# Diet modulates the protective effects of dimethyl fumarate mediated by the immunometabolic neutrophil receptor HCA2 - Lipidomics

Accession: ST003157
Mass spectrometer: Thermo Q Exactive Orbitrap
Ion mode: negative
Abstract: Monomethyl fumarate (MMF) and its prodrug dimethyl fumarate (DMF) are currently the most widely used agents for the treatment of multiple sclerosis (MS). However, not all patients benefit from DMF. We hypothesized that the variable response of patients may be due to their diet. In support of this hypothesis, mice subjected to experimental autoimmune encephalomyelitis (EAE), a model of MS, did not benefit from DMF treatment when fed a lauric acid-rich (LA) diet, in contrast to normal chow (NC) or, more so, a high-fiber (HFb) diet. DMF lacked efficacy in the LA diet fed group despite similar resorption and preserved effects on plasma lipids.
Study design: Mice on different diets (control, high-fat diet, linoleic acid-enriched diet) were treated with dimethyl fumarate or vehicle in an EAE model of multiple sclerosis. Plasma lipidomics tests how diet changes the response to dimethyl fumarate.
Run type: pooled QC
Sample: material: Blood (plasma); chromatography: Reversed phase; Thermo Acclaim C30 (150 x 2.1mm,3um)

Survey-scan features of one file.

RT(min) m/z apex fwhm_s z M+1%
8.04 1751.043 2.8e5 26 1 108
8.04 1820.036 1.9e5 14 1 58
8.04 1938.043 1.8e5 19 - -
8.04 823.598 1.2e5 32 - -
8.04 1858.046 1.2e5 14 1 107
8.10 969.494 6.5e5 14 1 54
8.10 1037.482 4.5e5 14 - -
8.10 782.499 3.2e5 14 - -
8.10 1166.499 2.6e5 23 1 66
8.10 1155.484 1.7e5 14 - -
8.10 1044.540 1.2e5 17 - -
8.10 1234.486 1.2e5 17 - -
8.10 830.497 1.1e5 17 - -
8.10 1302.472 7.1e4 14 - -
8.17 1542.831 3.5e5 13 - -
8.17 906.549 1.5e5 13 - -
8.17 1670.057 8.3e4 14 - -
8.22 888.502 5.8e5 13 - -
8.22 995.512 3.5e5 13 - -
8.22 1063.498 2.7e5 13 - -
8.22 804.519 1.9e5 19 1 65
8.22 778.542 1.1e5 13 - -
8.28 1004.509 6.0e5 13 1 72
8.28 856.533 5.5e5 12 - -
8.28 784.551 4.6e5 12 1 43
8.28 1072.496 3.8e5 9 - -
8.28 742.531 3.0e5 18 - -
8.28 1557.093 2.5e5 9 - -
8.28 1012.552 2.0e5 13 - -
8.28 1681.064 1.5e5 12 - -
8.28 1544.083 1.5e5 23 - -
8.28 1786.067 1.4e5 66 - -
8.28 1080.540 1.3e5 13 - -
8.32 1054.523 6.6e5 29 1 57
8.32 1742.081 3.6e5 18 - -
8.32 789.585 1.8e5 34 - -
8.37 1606.104 8.3e5 15 1 116
8.37 1674.096 4.6e5 11 1 85
8.37 1594.102 4.3e5 11 1 65
8.37 1503.110 3.7e5 12 1 94
8.37 810.567 2.9e5 15 - -
8.37 932.564 2.9e5 20 1 70
8.37 1860.082 2.6e5 16 - -
8.37 1701.115 2.4e5 26 - -
8.37 908.519 1.9e5 20 - -
8.37 1571.107 1.8e5 22 - -
8.37 2481.648 1.6e5 27 - -
8.37 935.540 1.2e5 20 - -
8.42 1634.124 7.2e5 16 1 93
8.42 602.483 6.3e5 12 - -
8.42 2532.664 5.4e5 12 1 78
8.42 894.587 4.4e5 16 - -
8.42 2599.648 3.8e5 16 1 58
8.42 770.512 2.6e5 15 - -
8.42 1620.119 2.4e5 12 - -
8.42 755.538 2.2e5 12 - -
8.42 2439.669 1.9e5 12 1 133
8.42 794.555 1.7e5 22 - -
8.42 764.554 1.4e5 17 - -
8.47 760.558 7.9e5 13 - -
8.47 1518.122 7.8e5 13 1 84
8.47 1689.101 7.5e5 16 1 113
8.47 688.493 7.3e5 13 - -
8.47 2325.684 7.2e5 13 - -
8.47 867.549 4.7e5 20 - -
8.47 737.538 4.6e5 13 1 37
8.47 895.591 4.5e5 9 - -
8.47 791.484 3.8e5 13 - -
8.47 2430.676 3.6e5 13 1 41
8.47 2497.654 3.4e5 16 - -
8.47 1757.090 2.7e5 19 1 125
8.47 1587.109 2.5e5 13 - -
8.47 558.461 2.4e5 27 - -
8.47 780.518 2.2e5 13 1 80
8.53 820.572 7.4e5 17 1 52
8.53 745.504 6.5e5 14 1 72
8.53 2384.686 4.9e5 17 - -
8.53 2487.683 4.8e5 13 1 135
8.53 2452.671 3.5e5 17 1 105
8.53 1818.108 3.2e5 20 - -
8.53 2521.658 2.0e5 17 - -
8.60 890.593 4.4e5 14 1 51
8.60 846.587 4.1e5 18 1 43
8.60 866.548 3.1e5 14 - -
8.60 771.519 2.3e5 20 - -
8.60 560.477 8.9e4 32 - -
8.66 1582.092 7.0e5 14 1 105
8.66 909.553 3.8e5 14 - -
8.71 1425.831 3.0e5 14 - -
8.71 775.524 2.3e5 14 - -
8.77 713.560 7.8e5 13 - -
8.77 1744.093 6.3e5 16 1 123
8.77 2407.649 6.0e5 11 1 131
8.77 557.457 4.5e5 37 - -
8.77 1529.129 3.9e5 34 1 125
8.77 2382.664 1.6e5 20 - -
8.77 1813.083 1.5e5 20 - -
8.82 1623.139 8.3e5 10 - -
8.82 870.588 7.4e5 18 1 62
8.82 962.536 6.5e5 16 1 66
